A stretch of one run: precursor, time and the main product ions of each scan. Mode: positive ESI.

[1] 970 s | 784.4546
{194.9652, 11}  {235.0765, 9}  {239.0139, 14}  {247.1664, 17}  {283.0365, 68}  {291.1799, 75}  {299.1466, 8}  {317.2277, 10}  {327.0703, 21}  {335.2167, 41}  {371.0430, 12}  {415.1135, 7}  {641.3137, 26}  {767.4573, 100}

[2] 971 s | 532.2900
{389.3033, 28}  {390.2895, 93}  {391.2663, 100}

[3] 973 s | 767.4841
{296.1644, 45}  {340.2054, 30}  {384.2451, 24}  {440.3012, 50}  {471.3107, 38}  {484.3549, 42}  {515.3073, 23}  {528.3851, 52}  {559.3167, 21}  {616.4424, 100}  {633.3845, 24}  {660.4698, 21}  {676.4686, 51}  {750.4866, 24}

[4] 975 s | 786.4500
{183.9912, 28}  {196.9761, 11}  {240.9949, 10}  {247.1425, 18}  {283.0285, 18}  {285.0424, 48}  {291.1750, 65}  {292.1476, 14}  {329.0617, 18}  {335.2026, 35}  {336.2334, 9}  {643.3002, 24}  {768.4278, 31}  {769.4543, 100}

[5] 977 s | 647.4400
{235.0779, 7}  {291.1912, 11}  {335.2239, 6}  {505.2404, 7}  {587.4404, 56}  {630.4174, 100}  {631.4392, 25}

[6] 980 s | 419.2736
{363.1620, 87}  {401.2146, 10}  {419.2674, 100}

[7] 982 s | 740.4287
{150.9604, 12}  {195.0287, 11}  {235.0706, 7}  {238.9865, 12}  {247.1236, 15}  {279.1099, 7}  {283.0390, 58}  {291.1771, 73}  {317.2235, 8}  {327.0602, 20}  {335.2072, 37}  {371.0661, 10}  {597.2548, 37}  {723.4239, 100}

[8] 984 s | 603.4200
{235.0787, 5}  {291.1749, 6}  {335.2090, 5}  {461.2321, 9}  {543.4036, 30}  {586.4209, 100}  {587.3868, 14}

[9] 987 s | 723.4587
{296.1551, 57}  {340.2028, 43}  {427.3133, 30}  {440.3338, 46}  {471.3267, 47}  {484.3527, 57}  {515.3909, 36}  {528.3880, 24}  {559.3361, 25}  {572.4372, 100}  {589.3594, 23}  {632.4647, 53}  {660.4550, 26}  {706.4669, 63}

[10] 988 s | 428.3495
{242.9815, 14}  {271.0228, 20}  {285.1254, 7}  {298.9868, 79}  {318.8734, 16}  {340.9317, 19}  {355.0238, 100}  {372.1960, 9}  {381.1810, 9}  {382.2028, 83}  {393.2136, 9}  {397.2481, 54}  {410.3080, 53}  {411.2400, 54}

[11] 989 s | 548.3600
{184.0231, 97}  {185.0012, 30}  {185.9953, 18}  {443.2474, 6}  {461.1910, 6}  {505.2517, 6}  {530.3539, 100}  {531.3740, 29}

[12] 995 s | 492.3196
{421.2923, 10}  {422.2872, 7}  {432.2996, 4}  {436.2333, 21}  {474.3108, 15}  {475.2915, 100}  {483.8896, 20}

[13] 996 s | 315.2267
{89.0713, 15}  {117.0066, 77}  {133.0222, 59}  {165.0233, 62}  {177.0586, 22}  {187.0701, 24}  {193.0609, 13}  {209.0554, 100}  {227.0793, 18}  {245.0950, 36}  {259.0766, 24}  {271.1032, 13}  {297.1630, 76}  {298.2072, 33}

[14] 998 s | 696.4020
{150.9640, 34}  {194.9759, 11}  {209.0344, 9}  {235.0607, 9}  {238.9760, 11}  {247.1365, 13}  {283.0246, 58}  {291.1740, 65}  {317.2118, 8}  {327.0450, 23}  {335.2084, 38}  {371.0929, 10}  {553.2353, 63}  {679.3992, 100}

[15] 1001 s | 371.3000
{227.0893, 34}  {228.1104, 45}  {315.1539, 5}  {353.3864, 16}  {354.2386, 100}  {355.0493, 5}

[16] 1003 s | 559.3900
{416.2760, 11}  {417.2710, 7}  {418.2914, 28}  {499.3527, 14}  {542.3801, 100}

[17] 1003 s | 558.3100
{415.2843, 19}  {416.2963, 19}  {417.2642, 100}  {541.4150, 7}

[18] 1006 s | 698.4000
{152.9726, 25}  {196.9868, 8}  {235.0392, 8}  {241.0058, 9}  {247.1562, 11}  {283.0385, 7}  {285.0314, 40}  {291.1843, 51}  {292.1747, 6}  {329.0697, 16}  {335.2117, 27}  {373.0881, 9}  {555.2527, 51}  {681.3549, 100}

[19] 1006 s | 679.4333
{239.1045, 22}  {296.1554, 61}  {340.2081, 35}  {384.2274, 25}  {396.2788, 19}  {427.3066, 32}  {440.3063, 58}  {471.3260, 39}  {515.3323, 40}  {528.3922, 100}  {545.3380, 21}  {588.3987, 35}  {616.4226, 24}  {662.4423, 47}

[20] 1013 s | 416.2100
{91.0720, 4}  {119.0403, 100}  {120.0403, 61}  {126.9954, 9}  {133.0257, 6}  {234.1111, 4}  {277.0771, 5}  {278.0708, 7}  {295.0877, 18}  {296.0761, 26}  {397.2463, 4}  {398.2538, 13}  {399.2767, 15}

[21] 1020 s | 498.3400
{184.0310, 100}  {185.0169, 41}  {186.0432, 21}  {441.2268, 6}  {478.3481, 5}  {479.3604, 63}  {480.3314, 93}  {481.0516, 4}  {498.3459, 6}

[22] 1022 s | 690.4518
{184.0661, 39}  {447.3149, 19}  {505.4439, 18}  {549.5133, 19}  {556.3506, 23}  {587.3796, 69}  {599.3602, 15}  {617.3426, 43}  {637.4019, 16}  {654.2763, 24}  {655.3415, 42}  {672.2635, 100}  {673.3584, 81}  {681.4605, 20}

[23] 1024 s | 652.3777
{150.9614, 42}  {165.0186, 9}  {194.9921, 8}  {209.0633, 14}  {239.0138, 10}  {247.1571, 10}  {253.0940, 6}  {283.0348, 48}  {291.1897, 54}  {327.0598, 21}  {335.2233, 38}  {509.2018, 100}  {634.5627, 6}  {635.3688, 83}

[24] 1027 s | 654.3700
{150.9794, 30}  {152.9975, 36}  {283.0630, 28}  {285.0435, 45}  {291.2050, 67}  {292.1981, 28}  {335.2180, 45}  {336.2401, 22}  {509.2438, 25}  {510.2425, 61}  {511.2213, 100}  {597.3536, 26}  {636.3527, 78}  {637.3539, 85}

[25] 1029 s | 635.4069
{239.1207, 23}  {252.1253, 23}  {296.1574, 52}  {340.2047, 50}  {396.2957, 30}  {427.3027, 31}  {441.3248, 43}  {471.3564, 79}  {484.3643, 100}  {501.3210, 23}  {544.3948, 38}  {559.3441, 35}  {572.3818, 27}  {618.4180, 53}

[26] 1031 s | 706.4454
{183.9809, 9}  {235.0312, 6}  {305.2006, 6}  {549.3105, 4}  {599.3532, 4}  {615.4146, 5}  {633.3291, 9}  {637.4508, 10}  {655.4082, 10}  {671.4125, 21}  {688.3768, 9}  {689.4506, 100}

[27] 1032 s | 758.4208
{183.9932, 25}  {289.1011, 6}  {493.2359, 100}  {529.4569, 6}  {573.3140, 12}  {740.6681, 15}  {741.4062, 100}

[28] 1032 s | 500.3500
{271.1216, 45}  {291.1949, 10}  {333.2206, 11}  {335.2455, 6}  {357.1573, 59}  {359.2193, 19}  {360.1875, 12}  {377.2330, 8}  {397.2669, 100}  {421.2776, 11}  {482.3286, 11}  {483.3122, 78}

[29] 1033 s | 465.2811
{237.0725, 5}  {283.1905, 4}  {353.1770, 12}  {363.1073, 6}  {391.2417, 7}  {409.1761, 8}  {419.2547, 5}  {437.2560, 100}  {447.2768, 23}

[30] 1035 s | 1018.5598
{265.1519, 8}  {493.2461, 38}  {549.3813, 42}  {777.4921, 100}  {833.4776, 78}  {1001.5178, 31}

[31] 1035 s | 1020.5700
{265.1037, 10}  {266.1228, 7}  {493.2857, 25}  {494.3373, 41}  {495.3502, 17}  {549.3568, 19}  {550.3366, 34}  {551.3781, 23}  {777.4842, 9}  {778.5246, 55}  {779.4221, 100}  {834.4398, 32}  {835.4824, 90}  {1003.5859, 51}

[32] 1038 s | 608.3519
{150.9396, 21}  {165.0142, 8}  {194.9727, 5}  {209.0454, 8}  {239.0178, 5}  {253.0737, 6}  {283.0369, 28}  {291.1781, 26}  {327.0449, 6}  {335.2105, 12}  {465.1480, 100}  {465.7539, 4}  {552.3186, 8}  {591.3305, 40}

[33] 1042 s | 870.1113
{339.9366, 14}  {496.0735, 100}  {514.0277, 7}  {853.0839, 21}

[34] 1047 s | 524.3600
{184.0478, 82}  {185.0171, 22}  {505.3682, 100}  {506.3246, 16}

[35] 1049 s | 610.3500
{150.9444, 9}  {152.9482, 21}  {165.0150, 11}  {209.0483, 10}  {253.0613, 7}  {283.0297, 8}  {285.0293, 28}  {291.1811, 30}  {335.2115, 13}  {465.1563, 11}  {466.1817, 28}  {467.1762, 100}  {592.3442, 19}  {593.3282, 47}

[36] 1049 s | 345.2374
{233.0500, 16}  {245.1200, 100}  {289.1261, 16}  {313.1758, 20}  {315.1888, 15}  {317.2553, 4}  {326.2875, 4}  {327.1879, 52}  {328.1186, 5}

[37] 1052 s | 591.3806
{239.1230, 19}  {296.1700, 50}  {334.1597, 17}  {383.2840, 18}  {427.2939, 51}  {440.3252, 100}  {457.2853, 16}  {484.3879, 11}  {485.3628, 27}  {500.3560, 16}  {515.3812, 49}  {528.3549, 24}  {573.3939, 11}  {574.4010, 47}

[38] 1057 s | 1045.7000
{504.3562, 11}  {505.3541, 12}  {506.3743, 6}  {522.3712, 93}  {523.3569, 100}  {524.3544, 78}  {536.3767, 6}  {537.3835, 8}  {538.3871, 6}  {705.4245, 4}  {706.4504, 9}  {707.4284, 11}

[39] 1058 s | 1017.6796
{478.3563, 16}  {496.3509, 96}  {497.0384, 4}  {504.3638, 12}  {510.3842, 8}  {522.3738, 100}  {523.0006, 4}  {536.4019, 7}  {625.4896, 40}  {679.4206, 7}

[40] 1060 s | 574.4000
{161.0383, 6}  {165.0387, 7}  {184.0244, 15}  {209.0612, 5}  {235.0823, 6}  {249.1034, 13}  {253.0891, 5}  {291.1908, 29}  {335.2166, 14}  {417.1776, 9}  {431.2263, 61}  {556.3685, 19}  {557.3882, 100}

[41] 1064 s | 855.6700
{522.3582, 30}  {523.3826, 72}  {524.3586, 100}  {525.3666, 4}  {570.3151, 4}  {571.3922, 7}  {610.3596, 5}  {611.4122, 6}  {795.5493, 10}  {838.5699, 14}

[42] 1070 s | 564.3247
{150.9240, 12}  {209.0453, 8}  {283.0375, 10}  {291.1799, 6}  {335.1943, 5}  {421.1146, 100}  {547.3071, 26}

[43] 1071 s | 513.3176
{253.0633, 13}  {302.1271, 18}  {330.1419, 33}  {359.2090, 49}  {379.1235, 27}  {457.2397, 43}  {467.2982, 12}  {475.2752, 38}  {477.2119, 41}  {478.1547, 11}  {494.5547, 21}  {495.3560, 100}  {496.3732, 100}  {504.4756, 22}

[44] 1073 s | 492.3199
{351.2609, 17}  {419.2174, 11}  {421.3727, 5}  {436.2398, 23}  {457.3015, 7}  {474.3232, 25}  {475.2737, 100}  {483.8677, 5}

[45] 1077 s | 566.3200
{152.9557, 12}  {209.0719, 8}  {285.0499, 10}  {291.1989, 5}  {335.2422, 5}  {422.2438, 9}  {423.1599, 100}  {549.2904, 26}

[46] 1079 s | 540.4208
{162.9983, 3}  {181.0027, 5}  {225.0679, 25}  {270.3216, 3}  {281.1131, 67}  {342.2103, 7}  {358.1887, 82}  {359.2195, 4}  {393.1795, 5}  {484.2865, 4}  {504.3594, 4}  {522.3755, 82}  {523.3287, 56}  {540.4141, 100}

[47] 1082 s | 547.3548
{339.2498, 11}  {352.2117, 10}  {366.2781, 12}  {378.2118, 27}  {383.2430, 33}  {396.3118, 45}  {399.2474, 16}  {413.2610, 20}  {424.3177, 19}  {427.2593, 12}  {441.3351, 80}  {471.3386, 100}  {484.3479, 31}  {530.3627, 39}

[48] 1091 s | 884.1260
{339.9606, 12}  {510.0951, 100}  {528.0879, 8}  {867.0524, 11}

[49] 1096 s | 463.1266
{196.9845, 37}  {381.3043, 24}  {389.1793, 92}  {403.1599, 15}  {407.1994, 77}  {417.3074, 40}  {419.2711, 21}  {420.2271, 42}  {427.2871, 28}  {431.2972, 37}  {435.3863, 42}  {444.3488, 23}  {445.2557, 100}  {446.2271, 25}

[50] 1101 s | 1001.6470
{480.3774, 12}  {522.4495, 100}  {760.4276, 14}  {798.4488, 10}  {833.5071, 21}  {834.5847, 71}  {938.5441, 11}  {940.6083, 11}  {945.4600, 12}  {957.5157, 10}  {965.3807, 16}  {966.6649, 13}  {983.6499, 48}  {984.6887, 11}

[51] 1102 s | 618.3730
{291.1586, 10}  {335.3069, 9}  {364.2804, 9}  {433.2329, 8}  {531.2675, 18}  {562.3727, 8}  {573.4868, 13}  {575.3680, 9}  {582.4131, 8}  {583.3231, 11}  {588.4290, 8}  {600.4289, 40}  {601.3925, 100}  {618.3734, 26}

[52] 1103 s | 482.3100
{283.1409, 35}  {339.2786, 18}  {340.2711, 15}  {341.2706, 100}  {426.2323, 6}  {464.3269, 19}  {465.3627, 79}

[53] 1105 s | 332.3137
{122.0418, 70}  {271.2312, 11}  {284.2787, 100}  {288.3440, 5}  {296.3427, 4}  {314.3205, 69}

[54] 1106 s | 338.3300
{282.1860, 9}  {302.2745, 15}  {303.2973, 32}  {320.3122, 41}  {321.2982, 100}

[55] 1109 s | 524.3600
{184.0327, 32}  {185.0243, 10}  {505.3577, 100}  {506.3356, 57}

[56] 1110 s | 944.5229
{419.1533, 8}  {443.3502, 10}  {549.4147, 42}  {569.2769, 16}  {703.3967, 32}  {754.5227, 10}  {759.6870, 9}  {777.5558, 13}  {793.5222, 32}  {833.5178, 59}  {835.5239, 12}  {909.5872, 12}  {926.7187, 53}  {927.6500, 100}

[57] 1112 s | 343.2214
{233.1774, 8}  {240.2003, 9}  {259.1369, 8}  {269.1501, 8}  {283.1682, 8}  {286.2392, 8}  {287.1190, 46}  {301.1721, 7}  {307.1462, 14}  {315.2162, 85}  {324.2723, 10}  {325.2058, 100}  {326.3258, 7}  {327.0732, 11}

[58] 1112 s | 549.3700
{184.0392, 90}  {185.0440, 22}  {327.1747, 11}  {531.3871, 100}  {532.3730, 7}

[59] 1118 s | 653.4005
{184.0220, 21}  {233.1822, 11}  {259.1541, 24}  {335.2029, 16}  {341.2641, 11}  {391.2419, 27}  {522.4071, 15}  {597.4045, 58}  {607.4547, 12}  {618.4689, 14}  {623.4650, 16}  {635.4224, 100}  {636.3997, 65}  {637.3237, 19}

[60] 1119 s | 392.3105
{163.9796, 4}  {233.1794, 9}  {236.1148, 7}  {250.1313, 21}  {261.1316, 8}  {262.1315, 100}  {374.2534, 71}  {375.2375, 11}

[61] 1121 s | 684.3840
{184.0533, 5}  {419.2148, 8}  {429.0610, 11}  {573.2990, 17}  {666.5850, 14}  {667.3528, 100}

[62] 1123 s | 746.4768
{184.0070, 30}  {561.3127, 9}  {599.3175, 51}  {605.5812, 47}  {617.3206, 100}  {618.0784, 4}  {655.3911, 59}  {673.3068, 42}  {711.4703, 65}  {728.3683, 11}  {729.4921, 26}

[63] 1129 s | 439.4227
{239.1133, 7}  {240.1103, 6}  {315.2040, 6}  {327.1979, 11}  {351.2193, 6}  {352.3037, 39}  {365.2179, 4}  {369.1868, 12}  {376.3089, 5}  {383.1792, 18}  {403.2856, 96}  {404.2691, 6}  {421.2678, 32}  {422.3359, 100}

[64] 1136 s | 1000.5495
{265.1185, 4}  {457.2346, 6}  {475.3027, 16}  {549.3230, 100}  {569.2956, 9}  {741.3955, 56}  {759.3901, 61}  {793.4337, 14}  {833.5162, 47}  {965.4703, 26}  {982.4407, 7}

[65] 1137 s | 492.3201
{385.2723, 6}  {418.2532, 5}  {419.2088, 6}  {421.2447, 6}  {422.3095, 6}  {433.2523, 12}  {435.2169, 6}  {436.2129, 33}  {455.3826, 11}  {456.3472, 18}  {457.2613, 5}  {474.3111, 24}  {475.2786, 100}  {475.9175, 6}

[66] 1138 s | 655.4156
{184.0141, 4}  {259.0942, 17}  {581.4013, 9}  {599.3082, 24}  {637.4631, 100}

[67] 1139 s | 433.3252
{333.2117, 100}  {333.8455, 5}  {363.2310, 68}  {403.3059, 26}  {415.3088, 35}

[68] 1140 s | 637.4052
{203.0501, 9}  {259.1214, 100}  {260.1097, 5}  {581.3535, 17}

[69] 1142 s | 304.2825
{74.0817, 7}  {88.0988, 7}  {122.0520, 71}  {212.2072, 25}  {242.2392, 100}  {243.1830, 12}  {247.1739, 8}  {248.1227, 10}  {256.2254, 77}  {257.1705, 8}  {258.2007, 12}  {285.2028, 17}  {286.2372, 54}  {287.1468, 36}

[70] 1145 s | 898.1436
{339.9626, 10}  {524.1113, 100}  {542.0848, 9}  {881.0285, 11}

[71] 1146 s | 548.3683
{183.9969, 39}  {475.2004, 6}  {513.3367, 4}  {530.3837, 100}  {531.3619, 12}

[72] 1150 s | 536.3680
{184.0079, 100}  {364.2134, 14}  {518.3596, 94}  {519.1766, 13}

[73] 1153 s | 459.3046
{290.0757, 29}  {311.1586, 31}  {325.1642, 33}  {339.1822, 24}  {353.2279, 9}  {366.2480, 34}  {367.1926, 6}  {383.2422, 100}  {396.2414, 69}  {403.1934, 54}  {413.2744, 8}  {441.2931, 20}  {442.3211, 74}  {459.2993, 14}

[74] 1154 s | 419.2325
{135.0795, 49}  {221.1503, 11}  {233.1495, 23}  {251.0452, 36}  {303.2273, 62}  {307.1073, 100}  {317.2428, 14}  {330.2458, 22}  {345.2376, 21}  {349.2337, 22}  {362.1907, 15}  {363.1686, 97}  {373.2693, 15}  {419.2290, 96}

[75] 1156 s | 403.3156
{251.1346, 33}  {303.2045, 10}  {311.2091, 9}  {315.1987, 33}  {321.2159, 4}  {333.2242, 100}  {347.1243, 12}  {385.2153, 23}  {403.3124, 27}

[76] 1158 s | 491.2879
{183.0638, 9}  {193.1068, 16}  {221.1011, 39}  {239.1124, 26}  {399.1748, 5}  {417.2287, 26}  {435.2186, 100}  {447.3233, 13}  {455.2958, 19}  {473.2524, 72}

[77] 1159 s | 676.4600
{119.0847, 42}  {120.0881, 10}  {133.0639, 5}  {184.0721, 100}  {676.4546, 6}

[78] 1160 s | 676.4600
{184.0194, 23}  {477.2035, 5}  {545.3318, 12}  {546.2869, 47}  {547.2908, 50}  {563.2823, 6}  {564.2580, 18}  {585.4028, 13}  {601.5046, 5}  {602.4243, 42}  {603.3704, 100}  {641.4388, 26}  {658.4747, 23}  {659.4462, 87}

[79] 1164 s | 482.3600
{104.0742, 100}  {464.3286, 6}  {465.3631, 6}

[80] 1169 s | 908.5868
{543.1917, 16}  {548.3482, 13}  {570.4987, 21}  {648.7040, 31}  {715.3741, 15}  {778.2600, 18}  {820.7454, 12}  {838.5181, 17}  {848.6508, 21}  {852.5521, 30}  {872.3502, 28}  {873.6077, 18}  {890.6202, 100}  {891.7667, 48}

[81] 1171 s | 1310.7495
{439.2839, 6}  {554.2651, 7}  {564.2681, 7}  {565.2503, 10}  {632.5187, 10}  {638.4210, 5}  {789.7051, 8}  {829.7986, 12}  {1032.7410, 6}  {1066.5220, 5}  {1152.7184, 5}  {1254.5437, 11}  {1256.5894, 6}  {1310.7394, 100}

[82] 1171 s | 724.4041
{361.2383, 34}  {364.2535, 100}  {600.5489, 5}  {626.5533, 5}  {637.3575, 6}  {664.4272, 8}  {668.4124, 8}  {675.5494, 5}  {681.4798, 7}  {689.4059, 6}  {690.5143, 7}  {694.5653, 8}  {706.4925, 51}  {707.4578, 56}

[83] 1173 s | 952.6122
{476.2747, 31}  {660.5189, 30}  {759.3125, 25}  {806.3788, 23}  {867.6332, 100}  {896.5899, 42}  {899.7515, 24}  {909.4925, 36}  {917.5433, 39}  {934.4721, 97}  {935.1910, 36}  {935.8122, 65}  {937.0060, 26}  {938.4517, 71}

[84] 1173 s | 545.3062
{184.0025, 9}  {323.1382, 5}  {471.2349, 8}  {485.2966, 16}  {486.2605, 16}  {489.1791, 32}  {527.2889, 92}  {528.3437, 100}

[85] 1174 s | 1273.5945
{525.2875, 11}  {581.2586, 37}  {637.3179, 100}

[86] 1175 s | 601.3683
{265.1746, 4}  {341.2396, 6}  {351.1369, 13}  {527.3834, 4}  {529.4266, 12}  {545.3405, 14}  {565.3790, 11}  {566.2570, 6}  {571.3414, 100}  {583.3836, 35}  {584.4161, 25}  {592.7862, 11}

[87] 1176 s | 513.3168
{184.0308, 15}  {191.0258, 20}  {209.0510, 79}  {265.1323, 35}  {341.1271, 38}  {415.3158, 15}  {457.2461, 44}  {467.3450, 14}  {469.2833, 18}  {477.3323, 10}  {494.3449, 82}  {495.3322, 100}  {496.3344, 37}  {513.3113, 34}

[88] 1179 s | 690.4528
{184.0051, 7}  {505.1838, 7}  {543.3306, 8}  {561.2486, 86}  {599.4235, 18}  {617.2828, 100}  {617.9981, 5}  {631.4772, 4}  {655.4258, 10}  {659.8118, 5}  {672.5013, 25}  {673.4239, 25}  {681.5951, 47}

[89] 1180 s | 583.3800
{219.1188, 100}  {526.2056, 12}  {527.2116, 74}

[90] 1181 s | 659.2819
{291.2092, 9}  {365.2570, 8}  {471.3402, 9}  {529.2875, 37}  {530.4532, 11}  {597.5316, 9}  {599.4921, 12}  {603.4041, 15}  {623.4167, 12}  {624.3277, 36}  {629.4399, 18}  {640.6000, 32}  {641.4727, 100}  {642.4521, 48}

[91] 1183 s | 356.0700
{266.9755, 88}  {267.9765, 100}  {268.9754, 5}  {284.9702, 9}  {285.9954, 9}  {299.1529, 6}  {300.1591, 5}  {338.2435, 6}  {339.1744, 7}  {340.0689, 10}

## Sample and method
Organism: Homo sapiens
MS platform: LTQ Orbitrap Velos
Preparation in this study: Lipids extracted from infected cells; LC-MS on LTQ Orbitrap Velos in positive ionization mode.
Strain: 2B4
Treatment: icSARS-CoV delta ORF6 mutant infection
Material: cells
Dose: MOI 5
Time: 0 h post-infection
Method: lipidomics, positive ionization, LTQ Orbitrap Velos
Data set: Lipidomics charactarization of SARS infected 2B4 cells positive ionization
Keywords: proteomics
